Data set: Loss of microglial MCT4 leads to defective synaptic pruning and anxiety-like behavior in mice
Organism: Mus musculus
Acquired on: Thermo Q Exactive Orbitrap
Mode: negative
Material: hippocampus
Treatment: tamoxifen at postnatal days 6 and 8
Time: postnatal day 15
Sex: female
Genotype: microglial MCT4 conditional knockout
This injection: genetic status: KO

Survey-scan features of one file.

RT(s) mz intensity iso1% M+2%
39 146.081 6.4e4 - -
39 265.026 5.6e4 - -
39 306.086 3.8e4 - -
39 281.996 3.3e4 - -
40 151.060 8.7e4 - -
40 892.259 7.6e4 - -
40 113.034 6.5e4 - -
40 291.167 5.7e4 - -
40 105.044 2.2e4 - -
40 73.015 1.8e4 - -
40 195.050 1.5e4 - -
40 189.087 9.1e4 - -
40 484.123 8.7e4 - -
40 276.131 7.7e4 - -
40 387.164 6.8e4 - -
40 282.051 6.4e4 - -
40 149.044 6.0e4 - -
40 609.137 5.5e4 - -
40 89.036 5.3e4 - -
40 271.080 4.5e4 - -
40 298.113 4.5e4 - -
40 359.108 4.3e4 - -
40 370.146 3.7e4 - -
40 430.147 3.5e4 - -
40 402.150 3.2e4 - -
40 527.165 2.6e4 - -
40 533.142 2.2e4 - -
40 313.128 2.1e4 - -
40 209.029 8.3e4 - -
40 424.093 5.9e4 - -
40 418.038 4.4e4 - -
40 137.034 4.3e4 - -
40 288.106 3.8e4 - -
40 212.064 3.1e4 - -
40 97.003 3.0e4 - -
40 198.048 2.9e4 - -
40 131.034 2.3e4 - -
40 166.038 2.3e4 - -
40 338.066 1.7e4 - -
40 353.044 1.7e4 - -
40 274.035 1.5e4 - -
41 165.039 7.0e4 - -
41 293.023 5.9e4 - -
41 209.066 3.9e4 - -
41 299.078 3.3e4 - -
41 136.050 3.1e4 - -
41 96.008 2.1e4 - -
41 247.000 1.9e4 - -
41 345.097 1.8e4 - -
41 158.892 1.6e4 - -
41 186.019 1.0e5 - -
41 228.030 4.6e4 - -
41 222.097 4.3e4 - -
41 293.063 1.3e4 - -
42 168.077 4.2e4 - -
42 336.104 9.2e3 - -
42 118.931 9.0e3 - -
42 398.142 9.9e4 - -
42 115.002 9.3e4 - -
42 303.083 9.1e4 - -
42 332.038 9.1e4 - -
42 254.015 8.8e4 - -
42 314.028 8.7e4 - -
42 131.070 8.1e4 - -
42 251.040 8.1e4 - -
42 208.985 7.8e4 - -
42 365.050 7.4e4 - -
42 190.053 7.3e4 - -
42 282.084 7.2e4 - -
42 128.070 7.0e4 - -
42 124.987 6.8e4 - -
42 334.045 6.6e4 - -
42 272.934 6.5e4 - -
42 337.088 6.3e4 - -
42 298.023 5.5e4 - -
42 136.027 5.3e4 - -
42 289.067 5.0e4 - -
42 175.024 4.8e4 - -
42 319.078 4.8e4 - -
42 245.077 4.5e4 - -
42 320.005 4.5e4 - -
42 268.070 4.2e4 - -
42 171.101 4.1e4 - -
42 326.060 4.1e4 - -
42 177.039 4.0e4 - -
42 157.086 3.9e4 - -
42 68.997 3.7e4 - -
42 187.108 3.7e4 - -
42 159.893 3.2e4 - -
42 223.045 3.1e4 - -
42 88.986 3.1e4 - -
42 341.039 3.0e4 - -
42 401.057 2.9e4 - -
42 348.060 2.9e4 - -
42 289.055 2.7e4 - -
42 279.039 2.6e4 - -
42 196.894 2.4e4 - -
42 308.955 2.1e4 - -
42 328.078 2.0e4 - -
42 228.966 2.0e4 - -
42 405.048 1.9e4 - -
42 539.067 1.9e4 - -
42 210.982 1.9e4 - -
42 253.092 1.8e4 - -
42 161.893 1.8e4 - -
42 246.003 1.6e4 - -
42 236.004 1.5e4 - -
42 202.107 1.3e4 - -
42 188.020 1.3e4 - -
42 282.070 1.1e4 - -
42 185.117 1.1e4 - -
42 156.065 9.1e3 - -
42 160.976 7.2e4 - -
42 134.046 7.1e4 - -
42 241.011 6.8e4 - -
42 243.966 5.2e4 - -
42 157.012 4.9e4 - -
42 194.946 2.8e4 - -
42 130.943 2.7e4 - -
42 135.893 2.4e4 - -
42 288.083 2.3e4 - -
42 218.006 2.0e4 - -
42 287.008 2.0e4 - -
42 160.060 1.9e4 - -
42 244.059 1.5e4 - -
42 303.012 1.4e4 - -
42 67.017 1.3e4 - -
42 308.098 1.3e4 - -
42 181.965 1.2e4 - -
42 146.023 1.2e4 - -
42 185.154 1.2e4 - -
42 293.042 9.3e3 - -
42 122.023 8.3e3 - -
43 237.988 2.8e4 - -
43 168.948 2.1e4 - -
43 426.022 2.0e4 - -
43 176.935 1.6e4 - -
43 299.098 1.5e4 - -
43 182.058 1.3e4 - -
43 164.894 1.2e4 - -
43 255.987 1.2e4 - -
43 199.169 9.9e3 - -
43 162.099 9.3e3 - -
43 118.965 4.2e4 - -
43 270.003 4.1e4 - -
43 152.926 4.0e4 - -
43 193.962 2.7e4 - -
43 95.979 2.7e4 - -
43 194.937 2.1e4 - -
43 91.930 2.0e4 - -
43 227.992 1.7e4 - -
43 138.979 1.5e4 - -
43 201.024 1.4e4 - -
43 168.910 1.1e4 - -
43 159.014 1.0e4 - -
43 220.959 9.2e3 - -
44 194.990 7.5e4 - -
44 167.043 6.8e4 - -
44 146.996 5.9e4 - -
44 163.999 5.7e4 - -
44 108.995 3.7e4 - -
44 255.012 3.0e4 - -
44 76.968 2.8e4 - -
44 369.021 2.5e4 - -
44 207.989 2.1e4 - -
44 192.964 2.1e4 - -
44 221.957 2.0e4 - -
44 256.991 1.6e4 - -
44 240.996 9.9e3 - -
44 168.027 9.3e4 - -
44 118.950 6.0e4 - -
44 192.036 4.6e4 - -
44 176.043 4.3e4 - -
44 200.954 4.1e4 - -
44 136.961 3.1e4 - -
44 216.928 3.1e4 - -
44 161.993 3.0e4 - -
44 234.982 2.8e4 - -
44 184.967 2.4e4 - -
44 151.000 2.1e4 - -
44 222.014 1.8e4 - -
44 206.010 1.4e4 - -
45 115.000 8.3e4 - -
45 350.870 7.8e4 - -
45 192.949 7.6e4 - -
45 71.010 7.5e4 - -
45 432.816 7.0e4 - -
45 270.942 4.7e4 - -
45 416.842 4.6e4 - -
45 134.972 3.8e4 - -
45 206.911 3.3e4 - -
45 138.998 3.2e4 - -
45 180.931 3.2e4 - -
45 168.017 3.0e4 - -
45 185.090 2.9e4 - -
45 164.956 2.8e4 - -
45 199.105 1.5e4 - -
45 366.844 1.0e5 - -
45 276.853 9.8e4 - -
45 130.974 9.8e4 - -
